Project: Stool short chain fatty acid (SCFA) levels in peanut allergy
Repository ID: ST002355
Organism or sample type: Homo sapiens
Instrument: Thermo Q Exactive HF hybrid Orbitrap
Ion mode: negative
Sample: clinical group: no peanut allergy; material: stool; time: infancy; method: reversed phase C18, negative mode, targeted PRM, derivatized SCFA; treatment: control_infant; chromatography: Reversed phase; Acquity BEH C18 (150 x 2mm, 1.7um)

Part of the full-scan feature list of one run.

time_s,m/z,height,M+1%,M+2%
311,284.925,8.4e3,-,-
311,332.932,6.4e3,-,-
311,306.859,5.9e3,-,-
311,319.888,5.4e3,-,-
311,266.995,5.3e3,-,-
311,213.887,5.1e3,-,-
311,202.918,5.1e3,-,-
311,272.880,5.6e3,-,-
312,244.985,7.8e3,-,-
312,391.022,7.6e3,-,-
312,457.012,7.1e3,-,-
312,187.911,4.8e3,-,-
312,396.954,9.5e3,-,-
312,367.043,9.3e3,-,-
312,236.759,8.2e3,-,-
312,269.906,6.8e3,-,-
312,168.948,6.0e3,-,-
312,475.989,2.6e4,-,-
312,348.056,2.2e4,-,-
312,389.025,2.2e4,-,-
312,467.041,2.1e4,-,-
312,377.059,1.0e4,-,-
312,383.028,9.8e3,-,-
312,294.885,8.9e3,-,-
312,184.895,6.4e3,-,-
312,391.888,6.3e3,-,-
312,461.024,2.3e4,-,-
312,365.004,8.6e3,-,-
312,416.044,7.8e3,-,-
312,384.894,6.0e3,-,-
312,216.909,5.9e3,-,-
313,381.015,9.9e3,-,-
313,364.972,7.8e3,-,-
313,377.072,6.9e3,-,-
313,397.972,1.2e4,-,-
313,383.038,1.0e4,-,-
313,387.944,9.1e3,-,-
313,191.930,7.5e3,-,-
313,194.988,5.4e3,-,-
313,474.137,6.6e3,-,-
313,302.056,6.3e3,-,-
313,405.877,5.3e3,-,-
313,180.923,1.0e4,-,-
313,171.019,6.3e3,-,-
313,273.098,5.5e3,-,-
313,159.886,5.2e3,-,-
313,246.923,5.2e3,-,-
313,284.886,5.2e3,-,-
313,393.850,5.1e3,-,-
314,268.921,6.4e3,-,-
314,160.914,9.4e3,-,-
314,263.157,7.8e3,-,-
314,168.948,7.0e3,-,-
314,237.924,6.1e3,-,-
314,266.995,5.5e3,-,-
314,265.094,1.5e4,-,-
314,358.820,7.7e3,-,-
314,166.907,5.9e3,-,-
314,207.051,5.8e3,-,-
314,365.889,5.3e3,-,-
314,161.045,5.3e3,-,-
315,243.956,8.1e3,-,-
315,309.120,1.6e4,-,-
315,199.097,6.1e3,-,-
315,180.812,7.0e3,-,-
315,255.951,5.2e3,-,-
315,242.887,4.9e3,-,-
316,216.909,6.7e3,-,-
316,172.867,5.9e3,-,-
316,202.960,5.6e3,-,-
316,171.940,5.3e3,-,-
316,236.912,5.1e3,-,-
316,239.897,7.0e3,-,-
316,219.931,5.6e3,-,-
316,231.087,4.9e3,-,-
317,220.924,7.3e3,-,-
317,387.876,7.2e3,-,-
317,376.126,6.1e3,-,-
317,203.844,5.2e3,-,-
317,244.985,5.1e3,-,-
317,176.900,4.9e3,-,-
317,376.040,2.3e4,-,-
317,168.948,6.4e3,-,-
317,250.916,6.1e3,-,-
317,354.058,2.5e4,-,-
317,248.031,1.9e4,-,-
317,436.077,1.6e4,-,-
317,463.096,1.4e4,-,-
317,191.931,8.0e3,-,-
317,499.017,8.0e3,-,-
317,498.067,7.4e3,-,-
317,301.934,7.1e3,-,-
317,303.168,6.2e3,-,-
317,256.921,5.5e3,-,-
317,498.077,5.4e3,-,-
317,458.059,1.5e4,-,-
317,235.990,1.1e4,-,-
317,438.074,6.1e3,-,-
317,358.861,5.8e3,-,-
317,388.874,5.8e3,-,-
317,207.051,5.6e3,-,-
317,391.897,5.6e3,-,-
317,231.853,5.2e3,-,-
317,252.883,4.9e3,-,-
318,239.129,6.0e3,-,-
318,207.984,5.7e3,-,-
318,444.028,5.3e3,-,-
318,383.852,6.0e3,-,-
318,225.001,6.1e3,-,-
318,202.918,5.2e3,-,-
318,213.887,4.9e3,-,-
318,266.910,6.8e3,-,-
318,345.902,6.6e3,-,-
318,198.885,6.4e3,-,-
318,433.837,6.4e3,-,-
318,157.871,5.5e3,-,-
318,373.905,5.3e3,-,-
319,282.073,1.3e4,-,-
319,222.052,7.3e3,-,-
319,470.986,8.3e3,-,-
319,358.820,5.5e3,-,-
319,294.110,1.0e4,-,-
319,189.870,7.5e3,-,-
319,284.886,6.0e3,-,-
319,327.060,5.8e3,-,-
319,312.935,5.3e3,-,-
319,184.895,5.2e3,-,-
320,186.887,6.5e3,-,-
320,199.002,6.0e3,-,-
320,391.888,5.7e3,-,-
320,172.929,5.2e3,-,-
320,416.033,1.7e4,-,-
320,174.996,1.4e4,-,-
320,384.022,1.3e4,-,-
320,181.015,8.9e3,-,-
320,254.906,6.8e3,-,-
320,189.888,6.0e3,-,-
320,175.060,5.1e3,-,-
320,384.894,6.0e3,-,-
320,176.900,5.9e3,-,-
320,243.087,5.5e3,-,-
321,171.831,7.2e3,-,-
321,202.960,6.6e3,-,-
321,168.948,6.5e3,-,-
321,186.113,6.2e3,-,-
321,238.871,5.5e3,-,-
321,157.086,4.9e3,-,-
321,180.923,7.6e3,-,-
321,216.889,5.8e3,-,-
321,172.867,5.4e3,-,-
322,329.038,1.8e4,-,-
322,304.016,1.0e4,-,-
322,463.896,4.9e3,-,-
322,380.035,2.0e4,-,-
322,246.923,5.8e3,-,-
322,244.985,5.5e3,-,-
322,320.891,5.4e3,-,-
322,215.067,5.1e3,-,-
322,238.047,8.8e3,-,-
322,160.914,7.9e3,-,-
322,402.017,7.1e3,-,-
322,345.864,7.1e3,-,-
322,287.915,5.9e3,-,-
322,306.859,5.0e3,-,-
322,391.897,5.0e3,-,-
322,334.029,1.1e4,-,-
322,365.889,9.2e3,-,-
322,231.066,6.2e3,-,-
322,199.097,5.8e3,-,-
322,355.856,5.5e3,-,-
323,299.851,6.7e3,-,-
323,207.877,5.9e3,-,-
323,313.051,5.7e3,-,-
323,226.900,5.8e3,-,-
323,268.094,7.7e3,-,-
324,265.094,1.1e4,-,-
324,243.087,5.5e3,-,-
324,239.935,5.0e3,-,-
324,227.092,5.9e3,-,-
324,373.905,5.7e3,-,-
324,157.086,5.2e3,-,-
325,318.875,7.3e3,-,-
325,187.006,2.2e4,-,-
325,189.888,5.1e3,-,-
325,183.066,4.8e3,-,-
325,168.919,5.2e3,-,-
325,383.852,6.8e3,-,-
325,360.858,5.0e3,-,-
326,166.926,1.1e4,-,-
326,179.902,6.4e3,-,-
326,286.912,6.2e3,-,-
326,246.923,5.0e3,-,-
326,341.906,6.4e3,-,-
326,391.888,5.8e3,-,-
326,291.035,5.2e3,-,-
326,192.890,4.8e3,-,-
327,223.047,2.4e4,-,-
327,391.001,9.7e3,-,-
327,430.085,9.2e3,-,-
327,160.914,8.8e3,-,-
327,263.889,7.6e3,-,-
327,438.874,6.0e3,-,-
327,398.074,1.6e4,-,-
327,476.090,1.1e4,-,-
327,295.107,9.1e3,-,-
327,427.985,9.1e3,-,-
327,392.009,6.6e3,-,-
327,266.995,5.3e3,-,-
327,439.032,1.7e4,-,-
327,392.087,1.5e4,-,-
327,429.982,8.7e3,-,-
327,231.087,6.6e3,-,-
327,394.006,6.6e3,-,-
327,186.887,5.3e3,-,-
327,202.918,5.2e3,-,-
327,400.071,5.1e3,-,-
328,392.078,1.0e4,-,-
328,176.900,5.1e3,-,-
328,314.874,4.8e3,-,-
328,392.998,6.9e3,-,-
328,388.874,5.8e3,-,-
328,377.858,5.8e3,-,-
328,216.909,5.4e3,-,-
328,489.172,1.5e4,-,-
328,168.948,6.8e3,-,-
328,179.980,5.4e3,-,-
328,484.180,7.2e3,-,-
328,457.161,5.9e3,-,-
328,228.994,5.9e3,-,-
328,244.985,5.5e3,-,-
328,332.932,5.5e3,-,-
328,217.071,5.1e3,-,-
328,355.894,4.9e3,-,-
329,187.061,1.0e4,-,-
329,238.871,5.8e3,-,-
329,164.046,5.6e3,-,-
329,207.012,1.3e4,-,-
329,356.110,1.0e4,-,-
329,186.113,6.0e3,-,-
329,226.900,5.5e3,-,-
330,394.137,1.4e4,-,-
330,225.064,1.1e4,-,-
330,246.923,5.2e3,-,-
330,322.956,1.9e4,-,-
330,360.043,7.8e3,-,-
330,168.923,5.1e3,-,-
330,174.996,1.4e4,-,-
330,262.042,1.1e4,-,-
330,235.990,1.0e4,-,-
330,368.990,9.0e3,-,-
330,321.966,8.7e3,-,-
330,168.948,7.1e3,-,-
330,299.851,5.9e3,-,-
330,229.937,4.8e3,-,-
330,401.926,9.8e3,-,-
330,180.923,8.8e3,-,-
330,322.045,6.0e3,-,-
330,199.002,5.2e3,-,-
330,207.984,5.1e3,-,-
330,284.886,4.8e3,-,-
331,384.885,7.4e3,-,-
331,202.960,5.7e3,-,-
331,198.885,5.5e3,-,-
331,207.051,5.2e3,-,-
331,195.810,5.2e3,-,-
331,266.995,4.8e3,-,-
331,178.025,6.1e3,-,-
331,269.049,6.4e3,-,-
331,242.875,6.2e3,-,-
331,384.863,5.0e3,-,-
332,180.923,8.7e3,-,-
332,244.897,5.5e3,-,-
332,297.153,5.5e3,-,-
332,320.891,5.5e3,-,-
332,227.092,5.4e3,-,-
332,384.894,5.4e3,-,-
332,180.083,5.2e3,-,-
332,236.936,5.1e3,-,-
332,186.887,4.9e3,-,-
332,332.932,5.9e3,-,-
332,312.936,5.3e3,-,-
332,181.038,8.4e3,-,-
332,171.940,5.2e3,-,-
332,181.931,4.9e3,-,-
332,438.874,6.1e3,-,-
332,216.889,5.6e3,-,-
333,181.050,8.5e3,-,-
333,277.940,7.6e3,-,-
333,306.938,6.0e3,-,-
333,411.041,6.0e3,-,-
333,182.045,5.9e3,-,-
333,222.052,5.5e3,-,-
333,208.983,5.4e3,-,-
333,384.022,1.5e4,-,-
333,462.038,7.3e3,-,-
333,327.060,6.6e3,-,-
333,470.986,6.4e3,-,-
333,301.934,6.1e3,-,-
333,172.929,5.2e3,-,-
333,244.985,5.1e3,-,-
333,463.896,4.8e3,-,-
333,416.033,1.5e4,-,-
333,191.930,7.7e3,-,-
333,341.906,5.7e3,-,-
333,360.858,5.5e3,-,-
333,284.886,5.1e3,-,-
334,218.015,9.3e3,-,-
334,295.905,5.9e3,-,-
334,279.938,5.4e3,-,-
334,310.068,2.1e4,-,-
334,168.948,6.3e3,-,-
334,195.810,5.6e3,-,-
334,278.930,2.3e4,-,-
334,153.932,6.8e3,-,-
334,345.864,6.3e3,-,-
334,207.877,5.4e3,-,-
334,365.889,6.7e3,-,-
334,171.102,6.4e3,-,-
334,246.923,6.0e3,-,-
334,220.924,5.6e3,-,-
335,248.029,1.9e4,-,-
335,192.890,6.1e3,-,-
335,388.874,5.2e3,-,-
335,383.852,4.9e3,-,-
335,300.039,5.6e3,-,-
335,225.062,6.2e3,-,-
335,219.931,5.6e3,-,-
335,345.902,5.5e3,-,-
335,174.914,1.5e4,-,-
335,160.914,1.0e4,-,-
335,272.890,6.3e3,-,-
335,201.113,5.8e3,-,-
336,301.079,1.2e4,-,-
336,317.892,7.6e3,-,-
336,274.060,5.9e3,-,-
336,267.924,5.3e3,-,-
336,168.948,7.7e3,-,-
336,204.966,7.1e3,-,-
336,280.927,6.9e3,-,-
336,306.071,6.0e3,-,-
336,263.889,5.8e3,-,-
336,377.858,5.1e3,-,-
336,481.206,1.5e4,-,-
336,160.914,8.2e3,-,-
337,320.050,5.5e3,-,-
338,174.915,1.1e4,-,-
338,318.875,6.1e3,-,-
338,314.874,5.8e3,-,-
338,355.856,5.8e3,-,-
338,295.905,4.9e3,-,-
338,423.167,9.4e3,-,-
338,160.914,7.4e3,-,-
338,168.948,6.2e3,-,-
338,312.935,4.9e3,-,-
339,194.937,5.7e3,-,-
339,239.092,4.9e3,-,-
339,199.002,5.5e3,-,-
339,199.097,5.4e3,-,-
339,286.912,5.2e3,-,-
339,390.902,6.5e3,-,-
339,253.176,6.3e3,-,-
339,359.853,5.7e3,-,-
339,373.905,5.0e3,-,-
339,174.997,1.4e4,-,-
339,181.016,8.6e3,-,-
339,157.086,6.3e3,-,-
339,390.875,6.2e3,-,-
339,171.940,6.0e3,-,-
339,301.935,5.2e3,-,-
340,235.991,1.0e4,-,-
340,160.914,7.6e3,-,-
340,267.924,5.8e3,-,-
340,172.929,5.2e3,-,-
340,250.916,5.6e3,-,-
340,420.860,5.0e3,-,-
340,268.094,2.4e4,-,-
340,194.988,5.5e3,-,-
341,168.919,5.8e3,-,-
341,227.966,1.3e4,-,-
341,160.914,8.0e3,-,-
341,207.878,6.0e3,-,-
341,364.878,5.7e3,-,-
341,226.900,5.1e3,-,-
341,174.914,1.5e4,-,-
341,297.153,1.4e4,-,-
341,288.901,7.9e3,-,-
341,180.812,7.9e3,-,-
341,271.119,5.2e3,-,-
341,250.965,9.8e3,-,-
341,224.883,7.3e3,-,-
341,239.053,7.2e3,-,-
341,227.092,6.9e3,-,-
341,377.858,6.9e3,-,-
341,216.909,5.7e3,-,-
341,314.924,5.4e3,-,-
341,269.049,5.0e3,-,-
341,238.871,5.0e3,-,-
342,180.923,9.5e3,-,-
342,179.034,6.9e3,-,-
342,195.810,6.7e3,-,-
